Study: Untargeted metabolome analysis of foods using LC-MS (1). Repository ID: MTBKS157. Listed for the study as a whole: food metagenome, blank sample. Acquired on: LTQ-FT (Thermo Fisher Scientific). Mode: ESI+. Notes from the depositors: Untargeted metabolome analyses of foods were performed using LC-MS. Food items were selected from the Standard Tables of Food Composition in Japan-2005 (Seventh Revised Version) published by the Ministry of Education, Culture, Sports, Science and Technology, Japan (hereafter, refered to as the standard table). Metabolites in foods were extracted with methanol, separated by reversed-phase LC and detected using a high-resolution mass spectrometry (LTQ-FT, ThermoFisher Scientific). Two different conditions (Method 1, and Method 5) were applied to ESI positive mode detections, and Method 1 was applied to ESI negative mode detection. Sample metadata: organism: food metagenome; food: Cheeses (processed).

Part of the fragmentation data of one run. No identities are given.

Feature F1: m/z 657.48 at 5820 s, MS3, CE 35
598.9883 104
598.3247 999
557.5002 97
474.5067 714
236.1130 173
184.0215 146

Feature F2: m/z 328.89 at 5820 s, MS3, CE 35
272.9112 999
268.9132 154
258.7436 43
255.0304 118
217.1794 124
212.9208 957
128.6601 107

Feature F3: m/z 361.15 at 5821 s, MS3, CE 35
286.7385 125
259.0194 999
184.8687 81

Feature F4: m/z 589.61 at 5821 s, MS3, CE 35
515.7007 999
497.7762 106
415.5458 125
337.7640 68
327.2582 97
321.3778 125
319.4230 155
263.3569 317
253.1792 102
251.3301 107
248.9998 64
235.1428 43
199.3673 43
190.6433 102

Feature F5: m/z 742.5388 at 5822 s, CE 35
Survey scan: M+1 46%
603.5963 999
602.7860 177
601.6143 69

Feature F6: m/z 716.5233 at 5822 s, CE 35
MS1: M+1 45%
577.5971 999
576.7018 730
575.7435 151

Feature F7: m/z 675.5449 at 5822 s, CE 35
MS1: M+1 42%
658.5258 284
657.4694 999

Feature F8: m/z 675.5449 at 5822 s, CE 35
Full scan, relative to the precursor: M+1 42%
659.5207 999
658.6161 467
600.4531 77
562.1746 50
495.0093 224
347.3595 65
315.3138 43
296.8364 69
285.3439 51

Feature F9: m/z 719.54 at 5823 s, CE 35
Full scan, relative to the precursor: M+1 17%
578.5487 525
577.5623 999
576.7397 253
575.7224 68

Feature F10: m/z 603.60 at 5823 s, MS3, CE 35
594.1680 153
547.5257 129
529.7641 364
528.1444 628
511.6355 254
375.3741 114
340.4632 206
339.3506 451
336.4075 92
321.5138 168
320.2454 86
300.5212 76
267.3509 65
266.0764 65
265.3340 999
263.8168 250
263.1273 227
248.2925 106
247.1227 248
246.2964 65
216.0396 70
214.0439 65
213.0926 98
209.2124 59
200.1571 87
195.0112 249
191.2861 210
189.1242 134
169.1196 123

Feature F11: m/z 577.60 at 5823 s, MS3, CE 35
537.4634 123
520.6795 79
503.6936 188
502.4103 549
501.2230 119
485.4431 130
484.5190 237
400.2767 85
336.4573 268
335.4506 154
322.4298 88
321.1483 88
320.3026 280
319.5397 162
314.2947 81
313.4105 221
302.4138 227
266.6478 117
264.5062 501
263.2671 999
259.1324 190
252.3270 210
250.2159 185
249.1740 232
246.4859 308
245.2155 283
243.2276 130
240.2267 357
239.2103 88
238.2587 95
237.3743 95
199.1481 93
189.2590 383
178.0599 71
176.4118 175
175.0492 146

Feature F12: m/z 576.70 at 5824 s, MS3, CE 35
559.0956 40
540.2856 203
502.4653 586
440.4778 63
389.4967 95
338.3079 208
336.1854 116
320.3994 441
319.5094 581
314.2077 45
313.4393 75
297.1151 63
284.3167 63
266.4406 59
265.0461 62
264.3295 162
263.2215 999
249.5215 177
246.2198 107
245.1815 309
242.2149 96
240.2209 159
239.6199 251
230.4876 100
221.3755 293
219.1941 72
216.9684 63
204.1999 166
202.2921 166
199.9253 109
192.1438 95
190.1611 229
185.2299 104
165.8593 86
163.3028 150
